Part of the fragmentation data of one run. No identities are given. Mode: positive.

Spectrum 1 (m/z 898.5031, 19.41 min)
199.1848 6
299.1755 12
322.1657 10
407.2453 9
407.2684 11
412.2652 4
435.2438 23
446.2464 4
464.2457 8
464.2693 12
492.2699 16
549.2938 68
549.3334 8
577.3339 14
620.3058 17
620.3383 100
733.3715 7
733.4270 93
733.4687 5
880.4986 12
880.5262 6

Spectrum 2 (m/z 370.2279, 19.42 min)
86.0978 4
133.9928 32
177.0037 2
242.1107 7
248.0293 2
248.0571 17
283.0779 7
324.1294 8
370.2312 100

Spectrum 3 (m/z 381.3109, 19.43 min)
72.0844 36
81.0713 13
98.0619 7
123.1225 23
144.9936 25
145.0624 17
149.9601 9
193.1049 44
229.2031 21
257.1906 45
317.1622 12
346.2696 39
363.2873 100
363.3020 73
363.3144 27

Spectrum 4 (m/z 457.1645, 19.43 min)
133.9902 100
152.0055 12
192.0897 7
204.0761 7
222.0803 14
248.0578 79
266.0719 16
429.1621 10
429.1895 10
457.1647 66

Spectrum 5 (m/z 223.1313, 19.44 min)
73.0489 7
93.0361 4
119.0006 9
133.0151 5
149.0282 6
160.9516 7
162.9695 10
164.9840 9
175.9841 4
189.0240 9
191.0006 95
207.0321 100
209.0138 6

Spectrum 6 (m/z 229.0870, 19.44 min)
71.9539 7
79.0559 7
80.0531 9
94.0639 14
126.0572 7
133.9924 100
134.0960 7
136.1096 14
153.0155 7
169.0652 10
182.1194 16

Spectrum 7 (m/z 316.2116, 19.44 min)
55.0586 14
69.0726 5
86.0953 62
161.1360 31
252.1899 100

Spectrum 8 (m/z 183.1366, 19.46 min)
51.0278 15
53.0405 10
54.0451 7
55.9356 10
56.9443 96
68.0518 14
69.0555 11
77.0400 57
80.0490 23
81.0512 18
95.0719 26
97.9692 100
98.9850 36
105.0289 10
115.0544 18
137.1191 27
137.9566 8
141.9534 8
152.0586 12

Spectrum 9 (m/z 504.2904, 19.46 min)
86.0974 41
186.1466 68
214.1519 38
314.1935 80
357.1792 18
385.2224 57
392.2355 6
414.1207 26
486.2635 100
486.3021 14

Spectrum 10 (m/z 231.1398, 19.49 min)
53.0443 15
55.9368 26
56.9435 5
68.0537 6
72.9390 53
81.0752 25
84.9624 19
99.0666 21
108.0792 29
128.0546 16
135.0889 100
189.0914 38

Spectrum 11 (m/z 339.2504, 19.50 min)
70.9597 21
81.0663 30
96.0461 24
124.0350 18
150.0882 10
180.0970 67
189.0471 91
189.0575 34
248.0672 39
280.0887 42
298.1146 100

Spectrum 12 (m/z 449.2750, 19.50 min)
137.0396 100
137.0495 77
229.0601 40
261.1017 21
290.1481 45
351.1774 99
351.2059 74
431.2068 27

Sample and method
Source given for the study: vinegar
MS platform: Agilent 5977B,  TripleTOF5600
Sample: material: commercial vinegar
Project: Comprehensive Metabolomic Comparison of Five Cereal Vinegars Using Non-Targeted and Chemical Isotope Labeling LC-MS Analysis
